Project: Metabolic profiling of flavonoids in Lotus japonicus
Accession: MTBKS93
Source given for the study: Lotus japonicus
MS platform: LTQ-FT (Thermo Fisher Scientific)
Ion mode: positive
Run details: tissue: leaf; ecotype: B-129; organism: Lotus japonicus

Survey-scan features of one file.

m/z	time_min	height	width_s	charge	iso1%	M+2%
621.1823	35.40	2.0e4	10	-	-	-
250.2104	35.43	4.9e4	8	-	-	-
535.2775	35.43	3.6e4	8	-	-	-
557.2597	35.43	2.3e4	7	-	-	-
552.3043	35.43	2.2e4	9	-	-	-
272.1925	35.45	7.6e4	25	-	-	-
785.2546	35.45	3.4e4	8	1	44	-
585.2421	35.46	2.0e4	8	-	-	-
593.1897	35.49	4.7e4	11	1	31	-
543.1864	35.51	4.9e4	9	1	29	-
538.2311	35.54	6.5e4	9	1	27	-
250.2104	35.54	5.4e4	4	-	-	-
640.2271	35.55	1.2e5	11	1	34	-
300.2029	35.55	2.5e4	15	-	-	-
623.2007	35.57	6.3e4	14	-	-	-
261.1319	35.57	3.4e4	19	-	-	-
509.1824	35.57	2.3e4	10	-	-	-
675.1935	35.57	2.1e4	11	1	34	-
645.1825	35.58	1.0e5	11	1	31	-
513.2567	35.58	3.0e4	9	-	-	-
670.2379	35.58	2.7e4	10	1	30	-
1070.9068	35.58	2.4e4	5	-	-	-
999.7123	35.58	2.0e4	7	-	-	-
252.2180	35.60	7.8e4	19	-	-	-
250.2104	35.60	5.1e4	4	-	-	-
635.2007	35.60	5.1e4	11	1	30	-
267.2371	35.60	3.7e4	76	-	-	-
374.1461	35.60	3.2e4	11	-	-	-
703.1523	35.60	3.0e4	9	-	-	-
379.1017	35.62	2.5e4	10	-	-	-
1071.1208	35.62	2.4e4	11	-	-	-
1153.2075	35.63	2.4e4	6	-	-	-
1153.5142	35.63	2.2e4	5	-	-	-
271.1854	35.65	2.7e4	8	-	-	-
577.1582	35.67	6.1e4	12	1	30	-
594.1850	35.67	3.5e4	10	1	25	-
1071.0481	35.67	2.5e4	12	-	-	-
272.1924	35.68	7.5e4	11	-	-	-
250.2104	35.68	5.1e4	7	-	-	-
599.1404	35.68	2.0e4	13	-	-	-
